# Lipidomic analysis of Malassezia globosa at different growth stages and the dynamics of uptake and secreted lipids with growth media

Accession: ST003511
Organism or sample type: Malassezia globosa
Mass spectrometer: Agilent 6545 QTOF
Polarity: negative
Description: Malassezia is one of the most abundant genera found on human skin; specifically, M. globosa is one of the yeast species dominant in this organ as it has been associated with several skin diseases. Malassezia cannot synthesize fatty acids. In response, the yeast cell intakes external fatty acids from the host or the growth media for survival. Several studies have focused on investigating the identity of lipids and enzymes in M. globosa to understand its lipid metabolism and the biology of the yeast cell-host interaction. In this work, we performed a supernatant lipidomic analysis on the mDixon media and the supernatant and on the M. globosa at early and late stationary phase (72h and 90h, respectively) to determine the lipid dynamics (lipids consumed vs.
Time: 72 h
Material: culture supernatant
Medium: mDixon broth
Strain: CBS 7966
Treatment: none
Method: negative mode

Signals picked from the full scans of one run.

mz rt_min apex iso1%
202.019 8.46 4.7e3 -
658.507 8.67 2.6e3 -
283.265 8.69 2.3e4 22
443.282 8.69 3.0e3 -
661.442 8.70 2.5e3 49
175.004 8.81 3.0e3 -
982.989 8.81 2.4e3 35
710.539 8.82 3.1e3 43
684.523 8.85 3.1e3 45
1033.988 8.87 8.0e4 -
479.358 8.87 3.6e3 41
325.185 8.87 3.2e3 -
339.201 8.87 2.4e3 28
165.041 8.89 3.0e3 -
514.326 8.91 2.4e3 -
202.019 8.99 4.6e3 -
132.868 9.00 3.4e3 -
710.538 9.11 9.3e3 47
730.565 9.48 4.4e3 67
686.539 9.60 1.8e4 47
712.554 9.73 1.1e4 49
686.539 9.92 6.9e4 46
754.527 9.93 3.1e3 65
712.555 10.08 4.0e4 46
646.516 10.12 3.2e3 28
645.512 10.14 6.5e3 -
133.009 10.20 2.6e3 -
671.528 10.35 7.2e3 58
982.990 11.03 3.2e3 -
714.570 11.34 5.1e3 57
545.350 11.69 2.6e3 -
653.517 11.71 5.2e3 55
729.618 11.83 8.3e3 -
730.621 11.87 4.0e3 -
1033.988 11.92 8.0e4 -
968.006 11.93 3.5e3 -
670.544 11.95 5.0e3 66
696.559 11.97 2.9e3 63
147.009 12.48 2.4e3 -
675.523 12.60 3.1e3 41
629.517 12.75 2.9e4 44
701.539 12.75 2.9e3 58
187.004 12.77 2.7e3 -
655.533 12.92 3.1e4 49
1175.780 13.06 1.0e4 76
1033.988 13.34 9.6e4 -
1028.872 13.87 4.9e3 35
1027.869 13.88 7.8e3 -
133.009 13.92 2.7e3 -
607.460 14.20 3.5e3 -
657.549 14.37 5.0e3 57
1033.988 14.66 8.1e4 -
201.023 14.94 2.5e3 -
104.997 14.95 2.6e3 -
147.009 15.11 2.6e3 -
203.016 15.12 5.0e3 -
158.012 15.12 1.1e4 -
204.018 15.13 4.4e3 -
159.009 15.14 1.6e4 -
113.003 15.14 2.5e3 -
130.017 15.14 6.9e3 -
174.007 15.14 3.4e3 -
233.009 15.15 2.7e3 -
745.612 15.15 2.6e3 -
129.021 15.18 2.4e3 -
131.014 15.19 9.0e3 -
516.324 15.19 3.1e3 -
205.014 15.21 5.6e3 -
130.000 15.24 5.3e3 -
157.015 15.33 3.9e3 -
175.003 15.34 4.4e3 -
186.007 15.46 2.4e3 -
982.990 15.80 3.0e3 -
529.465 16.51 5.9e3 44
187.004 16.51 2.6e3 -
186.007 16.51 2.4e3 -
339.201 16.52 3.2e3 34
232.012 16.56 2.6e3 -
451.294 16.56 2.4e3 -
727.503 16.67 2.7e3 43
133.009 16.77 2.6e3 -
130.996 16.82 1.0e4 -
143.901 16.85 2.6e3 -
514.326 17.11 5.3e3 -
713.623 17.16 3.3e3 64
485.317 17.29 3.5e3 -
146.012 17.56 2.4e3 -
530.321 17.59 2.9e3 -
515.323 17.65 6.9e3 -
119.036 18.02 4.2e3 -
756.537 18.13 2.8e3 -
754.535 18.13 2.6e3 -
685.546 18.14 3.6e3 58
755.533 18.15 4.9e3 -
460.315 18.16 2.4e3 -
157.015 18.16 2.7e3 -
175.003 18.23 3.2e3 -
1011.874 18.26 2.7e3 -
517.321 18.34 2.4e3 23
223.029 18.45 2.4e3 -
239.060 18.48 2.9e3 -
531.318 18.63 3.3e3 37
1011.873 18.92 3.4e3 79
239.060 19.22 3.2e3 -
205.014 19.24 2.7e3 -
223.029 19.24 2.5e3 -
175.004 19.30 2.8e3 -
713.578 19.48 3.2e3 49
782.567 19.49 2.4e3 -
783.565 19.51 4.2e3 47
461.311 19.51 3.4e3 -
1033.988 19.54 8.9e4 -
175.004 19.63 2.5e3 -
239.060 19.93 3.6e3 17
1033.988 19.97 8.3e4 -
339.201 20.26 3.4e3 -
103.002 20.39 2.8e3 -
165.041 20.57 2.5e3 -
223.029 20.58 2.4e3 -
233.009 20.59 2.7e3 -
204.997 20.60 2.6e3 -
187.004 20.60 2.6e3 -
473.314 20.60 3.0e3 -
239.060 20.60 2.8e3 -
515.323 21.08 4.1e3 -
223.029 21.16 2.7e3 -
1454.337 21.17 2.7e3 108
165.041 21.17 2.6e3 -
239.060 21.17 3.2e3 27
461.311 21.25 2.7e3 -
485.316 21.27 2.9e3 -
429.268 21.35 4.5e3 -
445.318 21.35 3.5e3 -
457.300 21.36 8.2e3 -
657.395 21.36 7.6e3 49
565.380 21.36 3.0e3 49
223.029 21.36 2.8e3 -
761.600 21.37 3.7e3 -
219.049 21.37 3.4e3 -
239.060 21.37 3.0e3 -
459.316 21.38 3.1e3 -
204.997 21.39 4.6e3 -
187.003 21.40 2.7e3 -
473.313 21.41 4.3e3 -
239.060 21.70 3.2e3 -
485.317 21.81 3.1e3 -
515.323 21.90 4.0e3 52
514.326 21.92 2.5e3 -
325.185 21.97 4.6e3 -
445.318 22.05 4.0e3 -
501.363 22.05 3.1e3 -
187.004 22.05 2.6e3 -
219.049 22.06 5.0e3 -
456.303 22.06 4.7e3 -
165.041 22.06 3.1e3 -
527.449 22.06 2.5e3 -
457.300 22.06 1.6e4 -
291.051 22.06 2.8e3 -
460.317 22.06 2.4e3 -
429.268 22.07 1.1e4 24
239.060 22.07 3.4e3 -
473.314 22.07 6.1e3 35
761.600 22.07 5.8e3 66
204.997 22.07 5.2e3 15
565.381 22.07 4.2e3 -
428.272 22.07 2.9e3 -
204.000 22.07 2.5e3 -
218.053 22.07 2.4e3 -
657.395 22.08 2.0e4 53
458.305 22.08 5.4e3 -
417.323 22.08 5.2e3 32
223.029 22.08 4.6e3 -
459.315 22.09 4.9e3 -
1717.369 22.39 2.4e3 90
1603.375 22.40 4.0e3 72
311.170 22.43 3.7e3 -
489.314 22.52 4.0e3 -
487.311 22.58 4.1e4 -
514.326 22.58 2.7e3 -
515.323 22.59 3.8e3 51
485.317 22.61 3.3e3 -
417.323 22.68 5.7e3 -
313.080 22.68 3.5e3 -
239.060 22.68 4.9e3 -
762.603 22.69 5.5e3 53
657.395 22.69 2.1e4 -
429.268 22.69 1.1e4 -
223.029 22.69 5.5e3 -
565.381 22.70 4.9e3 47
290.055 22.70 3.5e3 -
457.300 22.70 1.9e4 30
219.049 22.70 7.4e3 12
165.041 22.70 5.0e3 18
456.304 22.70 4.6e3 -
458.317 22.70 3.7e3 -
428.272 22.70 3.6e3 -
218.053 22.70 3.4e3 -
659.401 22.70 3.3e3 -
445.318 22.71 4.2e3 44
145.049 22.71 2.7e3 -
